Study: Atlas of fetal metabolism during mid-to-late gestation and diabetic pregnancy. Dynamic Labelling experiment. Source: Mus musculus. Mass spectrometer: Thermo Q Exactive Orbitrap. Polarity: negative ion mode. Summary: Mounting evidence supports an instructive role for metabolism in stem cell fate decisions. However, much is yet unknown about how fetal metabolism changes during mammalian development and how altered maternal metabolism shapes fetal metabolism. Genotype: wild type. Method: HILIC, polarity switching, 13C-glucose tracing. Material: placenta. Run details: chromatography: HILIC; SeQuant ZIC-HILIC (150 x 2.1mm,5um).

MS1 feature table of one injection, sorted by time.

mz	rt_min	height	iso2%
238.8999	10.32	5.5e4	-
356.9886	10.32	4.1e4	-
224.9054	10.32	4.1e4	-
610.0549	10.32	3.8e4	-
137.9898	10.32	3.2e4	-
286.0029	10.32	3.0e4	-
665.0660	10.32	2.6e4	-
216.9801	10.32	2.2e4	-
347.9189	10.32	2.2e4	-
211.9705	10.32	2.1e4	-
271.9379	10.32	2.0e4	-
120.9754	10.32	1.7e4	-
212.9681	10.32	1.1e4	-
176.9252	10.38	2.0e5	-
194.9356	10.38	1.8e5	-
258.9910	10.38	1.5e5	-
158.9332	10.38	1.3e5	-
308.0471	10.38	1.1e5	-
98.9629	10.38	1.1e5	-
218.9432	10.38	1.1e5	-
97.9580	10.38	8.8e4	-
196.9221	10.38	8.5e4	-
270.9247	10.38	7.9e4	-
348.9014	10.38	7.3e4	-
282.9523	10.38	7.0e4	-
218.9042	10.38	6.8e4	-
336.8574	10.38	6.1e4	-
254.9030	10.38	6.0e4	-
232.8823	10.38	5.8e4	-
293.5332	10.38	5.8e4	-
134.9146	10.38	4.4e4	-
278.9104	10.38	4.3e4	-
236.8921	10.38	4.1e4	-
296.9209	10.38	3.1e4	-
374.8980	10.38	2.9e4	-
217.9469	10.38	2.8e4	-
120.9364	10.38	2.3e4	-
141.0907	10.38	2.1e4	-
426.8782	10.38	2.0e4	-
174.9072	10.38	1.8e4	-
178.8830	10.38	1.5e4	-
244.9515	10.43	1.9e5	-
351.0558	10.43	1.6e5	-
156.9349	10.43	1.4e5	-
322.9287	10.43	1.4e5	-
138.9693	10.43	1.4e5	-
330.8911	10.43	9.6e4	-
253.9133	10.43	8.5e4	-
168.9621	10.43	7.7e4	-
148.9631	10.43	7.6e4	-
229.9509	10.43	6.8e4	-
96.9620	10.43	6.6e4	-
325.9388	10.43	5.5e4	-
356.3862	10.43	5.4e4	-
463.9646	10.43	4.8e4	-
175.9356	10.43	4.7e4	-
775.0589	10.43	4.6e4	-
96.9545	10.43	3.6e4	-
156.9255	10.43	3.4e4	-
116.9815	10.43	3.2e4	-
122.0233	10.43	1.6e4	-
205.1586	10.43	1.6e4	-
179.0337	10.43	1.5e4	-
185.1170	10.43	1.5e4	-
84.0077	10.43	1.4e4	-
152.0702	10.43	1.4e4	-
83.0124	10.43	1.4e4	-
100.0390	10.43	1.2e4	-
306.0660	10.49	2.4e5	-
272.0881	10.49	2.3e5	-
753.0753	10.49	1.7e5	16
829.0609	10.49	1.5e5	-
304.0599	10.49	1.4e5	-
78.7913	10.49	1.3e5	-
338.0476	10.49	1.0e5	-
254.9107	10.49	7.7e4	-
297.0817	10.49	7.2e4	-
747.0677	10.49	5.9e4	-
152.7869	10.49	5.5e4	-
851.0435	10.49	5.3e4	-
920.1978	10.49	4.1e4	-
429.0263	10.49	4.1e4	-
769.0509	10.49	2.8e4	-
815.0774	10.49	2.8e4	-
173.0806	10.49	1.6e4	-
183.1013	10.49	1.5e4	-
164.0704	10.49	1.4e4	-
116.0784	10.49	1.4e4	-
402.9936	10.55	1.1e5	-
649.0981	10.55	1.1e5	22
667.0625	10.55	8.1e4	53
309.0642	10.55	7.1e4	-
70.3483	10.55	6.7e4	-
822.2306	10.55	5.5e4	-
476.0696	10.55	5.3e4	-
243.0614	10.55	4.5e4	-
113.0342	10.55	3.2e4	-
844.2127	10.55	3.0e4	-
482.1004	10.55	2.5e4	-
239.0587	10.55	2.0e4	-
